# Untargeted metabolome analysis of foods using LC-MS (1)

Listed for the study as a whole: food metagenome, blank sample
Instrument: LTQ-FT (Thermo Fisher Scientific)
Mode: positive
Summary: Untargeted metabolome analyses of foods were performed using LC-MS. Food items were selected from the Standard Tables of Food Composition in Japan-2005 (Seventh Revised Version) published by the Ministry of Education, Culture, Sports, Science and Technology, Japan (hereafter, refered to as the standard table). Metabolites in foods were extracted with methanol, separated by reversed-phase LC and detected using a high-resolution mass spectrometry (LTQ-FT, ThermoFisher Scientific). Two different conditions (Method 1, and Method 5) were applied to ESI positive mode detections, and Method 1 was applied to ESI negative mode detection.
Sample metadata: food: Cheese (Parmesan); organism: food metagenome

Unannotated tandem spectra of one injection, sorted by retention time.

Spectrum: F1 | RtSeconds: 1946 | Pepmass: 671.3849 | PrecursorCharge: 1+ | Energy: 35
m/e	intensity
244.1682	23
272.1270	37
300.1603	52
354.3716	43
355.3521	60
372.3082	23
411.0811	21
428.2242	100
429.2474	23
654.3889	17

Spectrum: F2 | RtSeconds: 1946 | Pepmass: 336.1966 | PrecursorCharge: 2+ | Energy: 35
m/e	intensity
272.1719	3
300.1057	4
327.7896	100
372.2911	8
485.4112	4

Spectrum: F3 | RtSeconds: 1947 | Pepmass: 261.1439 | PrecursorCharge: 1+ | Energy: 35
m/e	intensity
86.0429	13
132.0189	100
198.1018	7
243.0663	12
244.0985	44

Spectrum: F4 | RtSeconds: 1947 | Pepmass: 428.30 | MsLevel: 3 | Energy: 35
m/e	intensity
233.9459	4
272.1418	29
280.2053	60
282.1469	8
297.1392	9
300.0927	100
317.3600	5
326.5710	4
410.3057	10
411.3396	58

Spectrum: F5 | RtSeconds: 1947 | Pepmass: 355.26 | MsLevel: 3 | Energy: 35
m/e	intensity
129.2588	14
130.0441	84
146.9687	24
181.0516	25
209.0743	100
244.1380	17
258.0862	33
292.1018	10
310.1880	33
337.2834	37

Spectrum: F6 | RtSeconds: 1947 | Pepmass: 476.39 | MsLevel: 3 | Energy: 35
m/e	intensity
175.1142	33
241.0961	17
259.1487	65
302.3754	18
423.4730	17
432.4040	42
441.2421	29
446.3788	23
458.4406	53
459.4235	100

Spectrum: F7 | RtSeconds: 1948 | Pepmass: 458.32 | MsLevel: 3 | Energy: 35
m/e	intensity
215.9072	94
227.1384	30
258.1364	88
302.1238	36
379.2175	38
398.3617	76
405.0735	20
414.4895	59
430.3842	100
440.3993	66

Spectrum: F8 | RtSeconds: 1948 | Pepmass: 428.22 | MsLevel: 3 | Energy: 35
m/e	intensity
242.0080	3
255.2178	3
272.2972	33
280.1279	48
282.2406	6
300.0627	100
317.2576	6
383.2723	7
410.3244	10
411.3432	59

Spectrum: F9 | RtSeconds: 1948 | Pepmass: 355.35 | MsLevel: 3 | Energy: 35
m/e	intensity
129.1202	22
146.9406	16
148.0606	13
181.0341	23
208.2269	18
209.1308	100
258.3704	41
310.2160	32
337.2023	54
338.3107	37

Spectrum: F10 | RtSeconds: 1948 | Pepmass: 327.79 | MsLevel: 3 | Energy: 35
m/e	intensity
170.0092	100
226.2688	7
244.2669	32
255.1290	22
256.1404	10
281.0590	6
283.1271	21
305.0280	12
313.7924	10
319.1208	12

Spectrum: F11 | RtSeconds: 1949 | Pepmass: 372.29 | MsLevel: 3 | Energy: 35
m/e	intensity
354.3241	100
355.3958	52

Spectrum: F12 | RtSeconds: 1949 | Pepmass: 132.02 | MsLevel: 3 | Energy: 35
m/e	intensity
85.9115	100
